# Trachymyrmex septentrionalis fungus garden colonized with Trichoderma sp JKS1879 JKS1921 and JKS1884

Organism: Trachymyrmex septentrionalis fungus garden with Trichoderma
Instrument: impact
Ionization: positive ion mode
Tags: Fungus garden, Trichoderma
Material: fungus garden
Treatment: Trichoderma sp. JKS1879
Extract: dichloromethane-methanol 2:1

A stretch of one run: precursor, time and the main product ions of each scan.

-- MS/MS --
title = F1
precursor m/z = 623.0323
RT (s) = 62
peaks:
  289.9419; 61
  290.9251; 47
  309.9493; 37
  329.9564; 37
  331.9521; 115
  351.9595; 70
  353.9542; 42
  393.9689; 225
  395.9655; 38
  413.9751; 140
  415.9707; 122
  455.9860; 194
  457.9797; 59
  475.9909; 233
  477.9876; 396
  478.9848; 44
  540.0056; 1000
  541.0078; 118
  558.0156; 323
  559.0191; 37
  623.0305; 922

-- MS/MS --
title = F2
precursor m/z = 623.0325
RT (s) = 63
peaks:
  269.9364; 47
  289.9429; 69
  290.9281; 44
  291.9391; 42
  331.9532; 105
  351.9589; 77
  353.9562; 40
  373.9642; 43
  393.9697; 203
  395.9656; 42
  413.9755; 147
  415.9715; 143
  455.9864; 190
  457.9817; 59
  475.9930; 212
  477.9883; 389
  478.9878; 42
  540.0048; 1000
  541.0076; 130
  558.0150; 369
  559.0153; 42
  623.0310; 985

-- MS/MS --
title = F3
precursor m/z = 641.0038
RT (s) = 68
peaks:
  101.0715; 58
  206.9713; 58
  211.9815; 66
  234.1193; 57
  418.2477; 70
  458.8380; 63
  502.9858; 58
  538.0254; 62
  602.0197; 1000
  602.9606; 62
  603.0250; 168
  615.0649; 65
  622.0280; 126

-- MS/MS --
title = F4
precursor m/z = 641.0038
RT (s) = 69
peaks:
  113.0315; 66
  204.0858; 85
  279.0500; 50
  297.0312; 102
  318.1484; 71
  347.0420; 51
  397.1072; 56
  519.9958; 54
  538.9858; 62
  541.0041; 87
  582.0111; 86
  602.0210; 1000
  603.0295; 141
  641.0046; 189

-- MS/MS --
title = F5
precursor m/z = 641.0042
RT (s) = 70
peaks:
  240.0924; 61
  286.1762; 59
  374.0469; 49
  410.9962; 52
  428.0885; 51
  453.0498; 59
  465.1689; 47
  494.1077; 61
  540.0284; 57
  601.9633; 75
  602.0289; 1000
  603.0246; 207
  604.0281; 73
  622.0499; 92
  625.1889; 47
  641.0004; 107

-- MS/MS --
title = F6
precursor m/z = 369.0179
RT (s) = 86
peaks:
  97.0670; 75
  147.1175; 64
  166.1053; 69
  167.0552; 57
  180.0685; 57
  186.0247; 58
  187.1065; 77
  192.0681; 1000
  193.0713; 179
  201.0381; 67
  224.0357; 93
  226.0810; 65
  230.1268; 64
  235.0529; 59
  237.9518; 67
  238.0725; 140
  239.0735; 67
  264.0818; 73
  269.1563; 94
  307.1617; 59
  331.9557; 80
  352.0367; 62

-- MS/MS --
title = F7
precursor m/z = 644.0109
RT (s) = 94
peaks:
  136.0662; 52
  204.9713; 90
  280.0714; 50
  317.1423; 60
  326.1716; 53
  373.9734; 77
  388.1006; 50
  392.9557; 51
  395.9491; 58
  399.2054; 60
  517.9879; 56
  525.1635; 51
  540.0032; 62
  562.0030; 60
  563.0419; 63
  582.0068; 59
  602.0184; 488
  603.0250; 161
  604.0147; 80
  630.2212; 52
  641.0067; 65
  644.0133; 1000

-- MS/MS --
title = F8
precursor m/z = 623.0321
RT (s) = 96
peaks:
  269.9373; 42
  287.9482; 44
  289.9437; 67
  290.9263; 42
  331.9525; 108
  349.9644; 42
  351.9586; 86
  353.9547; 58
  373.9621; 40
  393.9697; 213
  395.9646; 41
  413.9748; 136
  415.9710; 127
  455.9861; 204
  457.9846; 68
  475.9933; 232
  477.9886; 390
  478.9876; 45
  540.0053; 954
  541.0070; 108
  558.0159; 349
  623.0323; 1000

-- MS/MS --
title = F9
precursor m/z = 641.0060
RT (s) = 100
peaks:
  185.9548; 50
  208.0698; 57
  361.1418; 42
  373.9528; 48
  379.1427; 48
  389.0984; 45
  407.2290; 44
  455.9972; 42
  470.2140; 48
  476.9492; 41
  478.9797; 46
  491.9248; 40
  522.0004; 44
  538.0021; 59
  540.0146; 44
  562.0051; 49
  564.0961; 55
  582.0308; 95
  601.9542; 51
  602.0207; 1000
  603.0294; 77
  631.0092; 48

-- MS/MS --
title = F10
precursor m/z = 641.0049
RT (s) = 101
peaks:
  142.0616; 55
  164.9954; 63
  235.0530; 54
  241.0531; 55
  263.1159; 62
  271.1167; 56
  331.9485; 68
  394.9632; 64
  411.8900; 55
  441.1603; 77
  453.9864; 64
  465.0155; 67
  475.5590; 69
  510.0801; 59
  518.0093; 131
  519.0226; 56
  539.9837; 65
  558.0475; 65
  582.0204; 128
  602.0245; 1000
  603.0168; 150
  623.0427; 56

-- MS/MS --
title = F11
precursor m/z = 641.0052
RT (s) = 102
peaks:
  181.0936; 45
  225.9914; 44
  241.0131; 46
  268.1199; 48
  291.0602; 56
  315.0042; 46
  324.1046; 41
  340.2011; 44
  393.9314; 59
  402.1809; 41
  420.9975; 42
  426.0964; 41
  439.1710; 43
  519.9734; 47
  540.0033; 108
  582.0129; 82
  601.9414; 53
  602.0220; 1000
  603.0229; 119
  622.0309; 45
  637.9720; 174
  638.2667; 42

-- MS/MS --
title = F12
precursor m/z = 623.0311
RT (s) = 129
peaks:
  269.9368; 42
  287.9491; 45
  289.9434; 61
  290.9272; 40
  331.9529; 117
  351.9588; 91
  353.9544; 52
  373.9639; 43
  393.9694; 223
  395.9673; 40
  413.9756; 144
  415.9720; 126
  455.9863; 202
  457.9814; 77
  475.9925; 230
  477.9880; 423
  478.9862; 51
  540.0043; 1000
  541.0083; 119
  558.0166; 329
  559.0204; 46
  623.0314; 905

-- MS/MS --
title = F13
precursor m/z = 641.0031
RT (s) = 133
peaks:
  125.9939; 154
  242.0557; 66
  271.2465; 70
  320.9936; 71
  371.1513; 66
  435.9879; 66
  444.0841; 68
  467.2299; 61
  517.5195; 89
  517.9908; 89
  558.1212; 99
  582.0104; 131
  602.0263; 1000
  603.0074; 69
  603.0358; 81

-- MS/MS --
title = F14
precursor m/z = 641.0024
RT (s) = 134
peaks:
  144.0586; 50
  211.1325; 51
  212.1013; 46
  228.1763; 50
  282.0372; 44
  339.1962; 67
  346.0524; 68
  347.6624; 53
  371.2041; 44
  408.2372; 49
  464.0952; 53
  471.2514; 49
  517.9881; 46
  520.0007; 45
  528.2161; 47
  559.2947; 56
  575.0812; 53
  602.0236; 1000
  603.0282; 229
  622.0250; 54

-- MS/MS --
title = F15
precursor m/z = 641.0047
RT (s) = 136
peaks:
  126.0575; 66
  173.0954; 86
  186.1256; 66
  196.0593; 74
  219.1149; 60
  220.0986; 68
  245.1168; 62
  246.0138; 75
  251.0723; 67
  289.0752; 87
  303.1100; 66
  402.0911; 71
  453.1303; 72
  482.0761; 59
  563.1545; 65
  582.0130; 122
  591.9872; 77
  602.0220; 1000
  603.0239; 156
  625.2737; 67
  639.1784; 109
  640.9956; 173

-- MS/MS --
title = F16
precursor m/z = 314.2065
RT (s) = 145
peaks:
  102.0940; 176
  110.0808; 85
  128.0825; 71
  130.0679; 55
  142.0824; 59
  144.0915; 55
  147.0990; 64
  162.0842; 58
  164.0430; 103
  168.0755; 57
  169.1023; 175
  171.1519; 69
  175.1156; 71
  183.1493; 141
  185.1740; 65
  200.1294; 70
  201.0764; 88
  201.1252; 1000
  202.1302; 142
  234.0574; 58
  255.1192; 57
  259.1305; 70

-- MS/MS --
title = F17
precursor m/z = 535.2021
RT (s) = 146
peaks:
  123.0444; 30
  126.0616; 34
  182.0808; 34
  201.1245; 41
  218.0121; 33
  220.0985; 1000
  221.1031; 202
  233.1385; 39
  248.0910; 88
  253.9971; 32
  254.1132; 29
  269.1200; 34
  276.1046; 44
  302.1403; 30
  321.0657; 33
  352.1388; 294
  353.1515; 84
  380.1238; 39
  381.1319; 50
  420.9981; 32
  472.2670; 31
  535.2051; 37

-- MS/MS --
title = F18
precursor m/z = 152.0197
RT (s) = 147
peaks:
  96.9938; 78
  97.0174; 68
  121.0479; 74
  125.0031; 54
  126.0109; 55
  134.0092; 144
  136.0419; 51
  152.0197; 1000

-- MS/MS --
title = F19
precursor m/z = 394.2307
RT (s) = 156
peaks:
  116.0735; 75
  120.0832; 193
  135.0731; 72
  136.0782; 317
  141.1031; 118
  169.1012; 107
  174.0933; 81
  175.1204; 62
  182.0833; 129
  182.1302; 100
  183.1154; 246
  183.1520; 162
  185.1674; 395
  200.1475; 71
  201.1378; 94
  211.1450; 92
  213.1291; 107
  221.1339; 66
  237.1222; 124
  263.1417; 67
  279.1341; 1000
  281.1432; 66

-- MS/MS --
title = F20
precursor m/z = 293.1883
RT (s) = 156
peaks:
  102.0967; 506
  120.0828; 69
  123.1207; 315
  124.1274; 91
  128.1111; 57
  130.0149; 48
  145.0515; 262
  149.0635; 61
  157.1443; 48
  161.0452; 53
  162.0862; 53
  166.1184; 61
  180.0394; 60
  184.1000; 63
  202.1076; 1000
  203.1104; 108
  204.1128; 47
  228.1249; 46
  229.0996; 56
  247.1114; 51
  249.1314; 60
  250.1352; 47

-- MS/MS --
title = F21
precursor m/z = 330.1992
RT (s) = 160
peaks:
  110.0749; 143
  157.1041; 151
  166.0632; 226
  169.1335; 153
  185.1652; 864
  186.1709; 134
  209.1415; 194
  213.1239; 289
  213.1621; 151
  215.1392; 1000
  216.1426; 153
  217.1522; 256
  220.1095; 109
  233.1403; 231
  237.1359; 584
  238.1413; 116
  243.1770; 110
  251.1537; 111
  261.1319; 413
  279.1451; 211
  284.0933; 488
  328.1812; 90

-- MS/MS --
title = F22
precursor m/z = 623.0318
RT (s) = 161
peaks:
  287.9477; 47
  289.9433; 65
  290.9270; 44
  291.9385; 38
  331.9534; 113
  333.9492; 46
  351.9594; 77
  353.9537; 46
  373.9642; 38
  393.9692; 219
  395.9655; 39
  413.9764; 151
  415.9722; 134
  455.9874; 207
  457.9826; 62
  475.9936; 208
  477.9892; 384
  540.0060; 1000
  541.0085; 105
  558.0164; 330
  559.0188; 40
  623.0322; 971

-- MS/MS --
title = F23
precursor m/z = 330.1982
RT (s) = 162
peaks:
  110.0760; 276
  116.0759; 220
  138.0725; 167
  157.0990; 123
  166.0630; 402
  171.1497; 79
  185.1687; 204
  209.1406; 124
  213.1246; 242
  215.1402; 109
  220.1073; 271
  231.1712; 111
  233.1415; 225
  237.1356; 1000
  238.1396; 138
  243.1700; 250
  251.1494; 167
  261.1350; 448
  262.1351; 90
  279.1451; 382
  284.0910; 259
  287.1851; 72

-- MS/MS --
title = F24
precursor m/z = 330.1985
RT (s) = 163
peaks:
  110.0762; 247
  116.0755; 231
  157.1004; 133
  166.0634; 363
  167.0690; 96
  171.1523; 260
  173.1302; 159
  185.0934; 77
  185.1665; 72
  209.1403; 83
  213.1249; 259
  220.1110; 241
  233.1417; 197
  237.1351; 1000
  238.1347; 164
  243.1719; 252
  251.1529; 142
  261.1352; 604
  262.1378; 109
  279.1465; 285
  280.1526; 77
  284.0947; 71

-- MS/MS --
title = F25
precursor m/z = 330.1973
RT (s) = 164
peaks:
  110.0759; 386
  116.0753; 274
  138.0705; 82
  166.0633; 391
  167.0697; 47
  171.1503; 117
  173.1320; 65
  185.1658; 38
  209.1413; 126
  213.1240; 215
  218.1276; 35
  220.1082; 163
  233.1380; 288
  234.1405; 50
  237.1351; 1000
  238.1380; 135
  243.1730; 54
  251.1499; 159
  261.1343; 429
  262.1367; 85
  279.1450; 290
  280.1450; 54

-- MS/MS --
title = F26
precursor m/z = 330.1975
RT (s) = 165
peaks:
  110.0760; 359
  116.0747; 303
  138.0695; 74
  164.1210; 66
  166.0634; 485
  171.1525; 183
  173.1308; 96
  185.1660; 59
  209.1418; 166
  213.1245; 233
  220.1077; 190
  223.1572; 62
  231.1704; 61
  233.1407; 299
  237.1355; 1000
  238.1366; 136
  251.1499; 150
  261.1347; 451
  262.1380; 83
  279.1430; 288
  280.1472; 63
  284.0914; 89

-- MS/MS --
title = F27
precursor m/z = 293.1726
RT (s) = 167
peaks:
  101.0297; 14
  102.0921; 36
  109.0675; 14
  110.0761; 19
  119.0517; 23
  130.0719; 41
  145.0708; 14
  163.0490; 15
  166.0502; 13
  182.9993; 13
  186.1356; 15
  202.1108; 29
  203.0706; 13
  214.1359; 13
  226.0634; 13
  239.1217; 20
  240.1036; 29
  257.1227; 15
  275.1604; 200
  276.1621; 47
  291.1581; 14
  293.1713; 1000

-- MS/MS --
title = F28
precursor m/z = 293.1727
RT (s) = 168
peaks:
  110.0795; 28
  124.0806; 24
  127.0987; 24
  129.0734; 23
  145.0513; 23
  173.0809; 23
  177.1678; 22
  184.0974; 23
  202.1109; 33
  203.0436; 22
  203.1127; 41
  211.1246; 33
  224.1154; 27
  226.1185; 25
  228.1258; 24
  229.0464; 27
  239.1156; 35
  246.1293; 31
  268.8658; 22
  275.1623; 190
  276.1610; 44
  293.1722; 1000

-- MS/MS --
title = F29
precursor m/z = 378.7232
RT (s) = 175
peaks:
  110.0770; 187
  116.0756; 72
  138.0702; 46
  166.0649; 85
  167.1191; 38
  188.0723; 45
  195.1135; 62
  209.1371; 46
  213.1232; 303
  220.1097; 73
  233.1410; 105
  237.1358; 428
  238.1382; 57
  251.1485; 94
  261.1350; 311
  279.1441; 208
  294.1799; 62
  334.1874; 39
  350.2186; 549
  351.2191; 85
  376.1972; 1000
  377.1968; 152

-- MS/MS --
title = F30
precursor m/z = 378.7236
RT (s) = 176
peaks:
  110.0754; 238
  116.0743; 125
  120.0851; 40
  138.0705; 50
  166.0625; 166
  178.1351; 40
  195.1141; 73
  213.1251; 435
  220.1084; 106
  233.1394; 161
  237.1355; 587
  238.1387; 93
  251.1514; 141
  261.1335; 343
  279.1435; 265
  294.1845; 62
  332.2079; 48
  334.1863; 40
  350.2180; 664
  351.2217; 109
  376.1966; 1000
  377.1983; 163

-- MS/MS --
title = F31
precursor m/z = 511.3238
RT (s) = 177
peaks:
  155.1208; 547
  156.1213; 41
  171.1202; 61
  173.1271; 55
  183.1131; 737
  184.1143; 102
  185.0956; 51
  213.1264; 84
  215.1350; 38
  222.0788; 71
  239.0848; 44
  240.1120; 41
  240.1725; 48
  242.1529; 94
  254.1470; 85
  268.1657; 1000
  269.1686; 127
  311.2053; 93
  339.2021; 705
  340.2060; 214
  424.2585; 96
  511.3186; 121

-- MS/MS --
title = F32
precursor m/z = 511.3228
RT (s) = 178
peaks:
  155.1212; 656
  156.1209; 63
  157.1043; 52
  169.0993; 38
  171.1170; 74
  173.1294; 65
  183.1145; 822
  184.1184; 134
  222.0766; 120
  240.1728; 38
  242.1505; 100
  244.1645; 33
  254.1490; 60
  268.1653; 1000
  269.1695; 162
  311.2076; 91
  339.2027; 748
  340.2017; 122
  354.1147; 33
  396.2540; 45
  424.2545; 185
  511.3183; 110

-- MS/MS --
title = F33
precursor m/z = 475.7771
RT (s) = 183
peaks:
  110.0774; 106
  116.0739; 76
  120.0853; 90
  126.0599; 61
  138.1294; 40
  167.1180; 47
  173.1255; 35
  186.1228; 29
  187.0923; 45
  195.1147; 60
  199.1806; 45
  203.1021; 40
  213.1245; 1000
  214.1276; 185
  215.1320; 90
  234.1234; 37
  262.1195; 87
  310.1766; 270
  311.1801; 77
  391.2263; 49
  403.2479; 28
  431.2336; 30

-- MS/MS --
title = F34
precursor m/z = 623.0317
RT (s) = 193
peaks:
  289.9449; 62
  331.9529; 99
  351.9588; 74
  353.9564; 38
  393.9703; 201
  413.9760; 144
  415.9713; 134
  455.9868; 194
  457.9851; 55
  475.9933; 213
  477.9888; 393
  478.9877; 44
  540.0046; 991
  541.0070; 119
  558.0158; 325
  559.0210; 41
  623.0322; 1000

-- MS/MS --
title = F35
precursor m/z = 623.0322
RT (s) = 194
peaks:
  289.9427; 68
  290.9275; 38
  291.9392; 41
  331.9536; 111
  333.9498; 35
  351.9587; 84
  353.9550; 44
  373.9625; 40
  393.9692; 226
  395.9670; 46
  413.9752; 153
  415.9718; 145
  455.9878; 208
  457.9822; 67
  475.9939; 212
  477.9883; 396
  478.9884; 52
  540.0056; 1000
  541.0074; 131
  558.0159; 331
  559.0170; 38
  623.0317; 973

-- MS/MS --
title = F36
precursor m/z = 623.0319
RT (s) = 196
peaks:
  269.9380; 40
  289.9420; 74
  290.9268; 38
  291.9393; 42
  331.9535; 97
  351.9575; 72
  353.9534; 46
  393.9698; 191
  395.9650; 47
  413.9754; 138
  415.9712; 128
  455.9879; 186
  457.9826; 56
  475.9943; 203
  477.9892; 383
  540.0053; 966
  541.0089; 103
  558.0173; 287
  559.0203; 42
  623.0323; 1000

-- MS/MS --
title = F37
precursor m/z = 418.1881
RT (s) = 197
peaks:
  113.1020; 192
  121.0019; 301
  123.0848; 334
  133.0716; 371
  138.0247; 258
  149.0614; 721
  151.0809; 1000
  153.0543; 186
  165.0573; 384
  169.0877; 774
  175.0750; 222
  179.0717; 249
  185.1657; 174
  188.0729; 757
  189.0952; 247
  193.0848; 154
  217.1548; 226
  227.1458; 400
  245.1567; 686
  263.1636; 861
  264.1683; 219
  281.1761; 562

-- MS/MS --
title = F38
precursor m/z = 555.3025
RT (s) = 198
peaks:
  149.0632; 246
  151.0770; 280
  165.0563; 192
  169.0872; 229
  177.0983; 88
  185.0937; 120
  199.1450; 91
  213.0877; 133
  213.1242; 125
  220.0975; 102
  223.0728; 103
  240.0978; 188
  241.0810; 382
  245.1548; 110
  257.1247; 1000
  258.1072; 529
  263.1647; 467
  281.1723; 703
  282.1780; 92
  537.2806; 71
  538.2925; 91
  555.2961; 72

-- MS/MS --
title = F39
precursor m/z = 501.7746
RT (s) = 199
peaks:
  110.0768; 168
  116.0749; 99
  126.0594; 87
  138.0697; 54
  171.1145; 297
  195.1131; 92
  199.1104; 225
  213.1244; 1000
  214.1270; 127
  251.1561; 59
  278.1510; 59
  310.1763; 550
  311.1809; 118
  313.1256; 55
  342.1775; 49
  359.2069; 78
  373.1647; 46
  382.1867; 118
  383.1961; 58
  426.2134; 80
  479.2374; 125
  495.2637; 54

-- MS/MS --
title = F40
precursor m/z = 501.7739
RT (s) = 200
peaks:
  110.0752; 187
  120.0859; 42
  126.0582; 59
  138.0671; 46
  167.1209; 74
  171.1156; 243
  195.1138; 122
  199.1090; 162
  213.1247; 1000
  214.1234; 92
  223.1522; 46
  251.1447; 49
  278.1518; 78
  310.1751; 537
  311.1787; 69
  342.1815; 54
  359.2071; 62
  382.1873; 135
  426.2118; 85
  451.2434; 83
  479.2384; 143
  495.2698; 84

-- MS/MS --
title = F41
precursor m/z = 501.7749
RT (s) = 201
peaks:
  110.0763; 266
  116.0755; 85
  120.0856; 102
  126.0588; 113
  153.1060; 60
  171.1144; 453
  181.0989; 58
  195.1125; 198
  199.1082; 235
  213.1254; 1000
  214.1285; 102
  223.1557; 76
  278.1470; 62
  296.1630; 84
  310.1746; 855
  311.1762; 138
  359.2087; 124
  382.1884; 255
  426.2104; 139
  451.2427; 126
  479.2388; 174
  495.2718; 120

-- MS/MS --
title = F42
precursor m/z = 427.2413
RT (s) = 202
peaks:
  123.0842; 134
  127.1157; 122
  130.0531; 514
  133.0688; 167
  147.0799; 302
  149.0623; 352
  151.0783; 764
  153.0581; 130
  165.0567; 282
  167.0725; 161
  169.0889; 560
  185.1329; 115
  189.0924; 147
  193.0853; 120
  199.1515; 122
  217.1612; 137
  227.1451; 199
  245.1545; 675
  246.1554; 118
  263.1651; 1000
  264.1670; 245
  281.1747; 557

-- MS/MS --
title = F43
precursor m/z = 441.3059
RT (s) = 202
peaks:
  116.0736; 141
  119.0534; 91
  120.0858; 147
  136.0787; 355
  169.1361; 138
  175.1148; 73
  184.0768; 455
  185.1669; 1000
  186.1728; 83
  187.1479; 111
  188.0683; 100
  197.1302; 158
  203.0669; 89
  203.1432; 120
  213.1202; 77
  213.1606; 426
  229.1592; 106
  231.1362; 99
  231.1753; 82
  267.1582; 75
  268.0977; 625
  439.1853; 84

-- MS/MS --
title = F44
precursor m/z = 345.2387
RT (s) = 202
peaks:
  114.1320; 1000
  120.0858; 134
  121.0898; 36
  129.0702; 28
  173.1288; 56
  175.1219; 250
  185.1017; 183
  187.1453; 28
  197.1328; 47
  199.1810; 34
  218.0802; 35
  227.1735; 41
  233.1653; 293
  234.1686; 74
  239.1517; 39
  261.1602; 51
  262.1614; 32
  271.1749; 87
  287.0857; 33
  288.2010; 111
  343.1617; 28
  343.2001; 35

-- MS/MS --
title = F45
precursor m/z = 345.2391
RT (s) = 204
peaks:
  112.0906; 31
  114.0945; 64
  114.1323; 1000
  115.1356; 111
  120.0850; 183
  142.0924; 28
  158.0902; 25
  175.1225; 248
  176.1205; 30
  185.1055; 132
  233.1641; 238
  234.1716; 64
  261.1590; 92
  271.1765; 53
  288.2013; 46

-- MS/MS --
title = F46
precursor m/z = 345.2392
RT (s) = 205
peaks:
  110.0756; 21
  114.1320; 1000
  115.1350; 73
  120.0844; 216
  121.0907; 24
  133.1082; 22
  142.0927; 42
  175.1195; 180
  176.1222; 29
  185.1051; 71
  186.1139; 27
  193.1244; 21
  210.1492; 25
  227.1776; 36
  233.1208; 21
  233.1646; 221
  234.1703; 36
  239.1493; 69
  261.1610; 79
  263.1714; 21
  271.1758; 27
  288.2030; 81

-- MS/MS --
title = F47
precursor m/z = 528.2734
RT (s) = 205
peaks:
  127.0366; 116
  147.0773; 29
  152.0778; 20
  159.0941; 27
  173.1302; 64
  184.0919; 331
  185.0991; 1000
  186.1065; 272
  187.1010; 42
  188.1026; 21
  201.1285; 35
  213.1264; 238
  214.1249; 49
  228.0806; 34
  258.1417; 21
  407.1963; 52
  425.2093; 23
  484.2840; 274
  485.2841; 70

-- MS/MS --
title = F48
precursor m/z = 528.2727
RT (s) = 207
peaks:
  110.0743; 69
  127.0373; 109
  138.0565; 48
  161.0996; 62
  167.0770; 56
  173.1297; 251
  184.0883; 134
  185.0979; 410
  186.1028; 122
  187.0874; 47
  187.1034; 46
  201.1248; 128
  211.1519; 47
  213.1239; 1000
  214.1279; 127
  215.1380; 54
  216.1255; 68
  277.1745; 46
  281.1719; 60
  295.1991; 57
  477.1934; 44
  484.2774; 269

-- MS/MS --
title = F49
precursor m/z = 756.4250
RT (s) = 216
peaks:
  199.1089; 173
  214.1190; 26
  242.1496; 55
  270.1446; 607
  271.1492; 86
  299.1704; 35
  327.2036; 30
  355.1970; 1000
  356.2003; 181
  357.2030; 30
  440.2491; 454
  441.2518; 122
  568.3081; 21
  653.3591; 61
  654.3635; 30

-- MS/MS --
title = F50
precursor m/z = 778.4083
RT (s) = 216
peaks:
  146.0640; 9
  220.0760; 9
  233.1290; 11
  271.1485; 9
  307.1922; 10
  339.1048; 10
  355.1786; 14
  359.0937; 13
  440.2483; 16
  441.2639; 22
  520.1319; 10
  590.3088; 12
  608.3010; 35
  609.2916; 13
  647.3445; 30
  647.3757; 25
  648.3478; 21
  675.3462; 21
  693.3525; 146
  694.3601; 75
  695.3437; 17
  778.4064; 1000

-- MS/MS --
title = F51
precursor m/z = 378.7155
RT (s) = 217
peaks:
  128.0753; 132
  136.1241; 65
  137.0996; 67
  178.0514; 135
  179.0565; 73
  199.1121; 286
  204.0676; 198
  214.1239; 144
  220.0614; 539
  220.0962; 1000
  221.0645; 107
  221.1003; 166
  222.0759; 93
  228.1410; 94
  232.0625; 70
  232.0965; 104
  234.1141; 566
  235.1156; 64
  270.1461; 212
  299.1710; 89
  333.1465; 94
  355.2016; 153

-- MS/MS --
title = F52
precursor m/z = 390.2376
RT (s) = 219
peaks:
  98.0676; 21
  120.0848; 115
  123.0855; 21
  149.0193; 24
  173.0817; 21
  180.1039; 421
  181.1082; 104
  182.1113; 25
  183.1492; 138
  202.1107; 39
  211.1438; 36
  212.1501; 32
  217.1299; 45
  233.1315; 33
  245.1594; 31
  261.1229; 43
  277.1537; 1000
  278.1597; 123
  279.1580; 27
  313.9348; 24

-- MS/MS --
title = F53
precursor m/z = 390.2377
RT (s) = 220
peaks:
  98.0660; 30
  120.0848; 186
  149.0250; 36
  163.0777; 41
  180.1033; 487
  181.1079; 59
  183.1483; 89
  185.0385; 21
  185.1147; 21
  211.1431; 49
  217.1332; 48
  277.1535; 1000
  278.1535; 128
  390.2383; 22

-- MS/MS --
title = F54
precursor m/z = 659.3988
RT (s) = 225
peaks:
  196.0965; 24
  323.1806; 27
  341.1928; 1000
  342.1965; 166
  343.1623; 180
  344.1672; 24

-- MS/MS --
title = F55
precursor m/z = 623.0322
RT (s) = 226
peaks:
  269.9371; 44
  287.9469; 37
  289.9422; 74
  290.9273; 44
  291.9399; 40
  331.9533; 113
  351.9589; 102
  353.9550; 47
  393.9698; 225
  395.9677; 45
  413.9756; 148
  415.9715; 133
  455.9860; 195
  457.9816; 68
  475.9932; 233
  477.9893; 378
  478.9879; 52
  540.0060; 1000
  541.0087; 115
  558.0157; 332
  559.0208; 44
  623.0314; 960

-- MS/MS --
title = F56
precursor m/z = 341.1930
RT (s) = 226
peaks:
  107.0919; 22
  115.0432; 21
  123.0533; 21
  134.0706; 25
  135.0469; 45
  147.0454; 23
  188.0690; 65
  196.0953; 192
  197.0944; 21
  202.1103; 29
  211.1090; 21
  217.1575; 23
  219.1422; 26
  242.1909; 22
  247.1368; 26
  263.1613; 32
  266.0811; 79
  288.0985; 22
  323.1782; 58
  324.1859; 22
  339.1737; 50
  341.1921; 1000

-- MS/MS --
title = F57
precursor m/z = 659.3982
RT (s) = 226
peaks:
  116.0762; 90
  188.0695; 92
  267.1155; 41
  272.1188; 43
  275.1075; 41
  303.1616; 50
  319.1526; 241
  337.1644; 65
  339.1760; 76
  341.1936; 1000
  342.1936; 171
  343.1614; 469
  344.1639; 42
  362.1930; 618
  363.1437; 78
  363.1992; 173
  364.1829; 89
  365.1540; 121
  365.1916; 128
  367.2063; 86
  602.0170; 59
  626.2466; 41

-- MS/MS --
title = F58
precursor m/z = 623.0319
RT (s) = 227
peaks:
  287.9481; 44
  289.9431; 63
  290.9289; 42
  291.9393; 48
  329.9563; 43
  331.9530; 109
  351.9593; 71
  352.9475; 39
  353.9566; 41
  393.9702; 241
  413.9762; 140
  415.9726; 153
  455.9880; 185
  457.9839; 64
  475.9926; 218
  477.9886; 358
  478.9864; 39
  540.0052; 1000
  541.0090; 114
  558.0158; 339
  623.0308; 992

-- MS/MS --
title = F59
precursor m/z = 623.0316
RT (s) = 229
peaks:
  125.9956; 37
  287.9478; 36
  289.9426; 61
  325.1979; 45
  331.9530; 124
  333.9499; 37
  351.9588; 76
  353.9542; 43
  373.9645; 40
  393.9695; 176
  395.9669; 44
  413.9763; 129
  415.9719; 128
  455.9854; 172
  457.9831; 65
  475.9921; 211
  477.9884; 352
  478.9881; 43
  540.0057; 987
  541.0086; 104
  558.0165; 323
  623.0313; 1000

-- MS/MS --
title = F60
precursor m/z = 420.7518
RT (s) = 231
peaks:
  155.1204; 291
  173.1308; 231
  183.1143; 613
  217.1344; 478
  218.1371; 77
  245.1289; 1000
  246.1327; 180
  263.1642; 78
  268.1647; 991
  269.1683; 150
  330.1812; 346
  339.2019; 519
  340.2056; 109
  342.1793; 350
  343.1850; 93
  366.2047; 271
  384.2162; 746
  385.2185; 199
  399.2376; 79
  402.2253; 417
  403.2301; 104
  415.2326; 131

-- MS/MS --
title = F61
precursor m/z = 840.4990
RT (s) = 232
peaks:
  183.1152; 442
  245.1283; 431
  268.1654; 887
  269.1675; 185
  330.1791; 975
  331.1840; 203
  339.2017; 743
  415.2314; 565
  424.2523; 697
  425.2576; 194
  427.2326; 655
  486.2690; 175
  511.3224; 451
  512.2854; 1000
  513.2879; 286
  583.3203; 411
  597.3383; 616
  598.3420; 237
  668.3766; 704
  669.3740; 282
  753.4307; 307
  840.4996; 503

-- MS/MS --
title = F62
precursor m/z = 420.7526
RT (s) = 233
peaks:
  120.0857; 102
  155.1208; 285
  173.1311; 197
  183.1148; 643
  217.1348; 448
  218.1372; 70
  245.1291; 965
  246.1335; 169
  254.1508; 57
  268.1661; 1000
  269.1710; 140
  330.1801; 289
  331.1846; 63
  339.2037; 511
  340.2067; 100
  342.1810; 340
  343.1870; 92
  366.2050; 67
  384.2172; 195
  399.2379; 86
  402.2272; 93
  415.2365; 88

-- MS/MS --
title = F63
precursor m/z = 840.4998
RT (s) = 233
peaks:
  183.1153; 263
  245.1279; 320
  268.1646; 645
  269.1688; 152
  330.1803; 1000
  339.2012; 541
  342.1786; 165
  415.2339; 467
  424.2532; 461
  427.2336; 642
  428.2389; 168
  486.2713; 179
  511.3226; 255
  512.2853; 677
  513.2897; 195
  583.3276; 432
  597.3405; 459
  668.3737; 562
  669.3800; 182
  753.4320; 255
  754.4332; 133
  840.4966; 350
